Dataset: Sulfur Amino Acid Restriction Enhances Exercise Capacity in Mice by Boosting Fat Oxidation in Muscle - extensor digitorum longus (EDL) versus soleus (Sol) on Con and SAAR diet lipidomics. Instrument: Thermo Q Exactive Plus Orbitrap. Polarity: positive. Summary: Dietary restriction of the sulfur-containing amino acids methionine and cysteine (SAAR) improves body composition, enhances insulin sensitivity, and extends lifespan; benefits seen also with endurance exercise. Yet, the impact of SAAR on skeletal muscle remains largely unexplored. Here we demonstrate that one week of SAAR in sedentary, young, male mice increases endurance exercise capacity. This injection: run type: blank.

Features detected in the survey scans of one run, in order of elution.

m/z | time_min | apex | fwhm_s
462.414 | 12.43 | 1.2e5 | 10
670.240 | 12.43 | 8.9e4 | 7
610.576 | 12.43 | 6.9e4 | 19
784.691 | 12.43 | 5.9e4 | 6
762.083 | 12.43 | 5.8e4 | 16
388.354 | 12.43 | 4.7e4 | 6
768.680 | 12.43 | 4.5e4 | 9
657.993 | 12.43 | 4.1e4 | 34
726.399 | 12.43 | 3.8e4 | 11
509.492 | 12.45 | 6.6e4 | 13
615.486 | 12.45 | 4.5e4 | 71
399.198 | 12.45 | 4.0e4 | 23
626.590 | 12.45 | 4.0e4 | 31
531.474 | 12.48 | 1.3e5 | 10
498.451 | 12.48 | 9.0e4 | 13
744.590 | 12.48 | 7.6e4 | 22
751.070 | 12.48 | 5.9e4 | 179
353.156 | 12.48 | 4.9e4 | 23
425.213 | 12.48 | 4.9e4 | 27
526.518 | 12.48 | 4.5e4 | 6
719.619 | 12.48 | 4.4e4 | 13
254.247 | 12.48 | 3.6e4 | 13
566.550 | 12.50 | 7.8e4 | 13
352.356 | 12.50 | 7.0e4 | 10
491.481 | 12.50 | 5.4e4 | 7
835.731 | 12.50 | 4.6e4 | 17
549.523 | 12.50 | 4.5e4 | 10
499.402 | 12.50 | 4.3e4 | 29
698.368 | 12.50 | 4.2e4 | 19
479.481 | 12.53 | 1.9e5 | 11
496.508 | 12.53 | 1.6e5 | 10
360.207 | 12.53 | 5.1e4 | 16
636.628 | 12.55 | 6.8e4 | 13
518.419 | 12.55 | 6.1e4 | 30
948.717 | 12.55 | 5.1e4 | 16
566.586 | 12.55 | 4.8e4 | 6
381.318 | 12.55 | 4.1e4 | 11
506.419 | 12.57 | 1.1e5 | 29
341.174 | 12.57 | 4.9e4 | 50
766.531 | 12.57 | 3.7e4 | 14
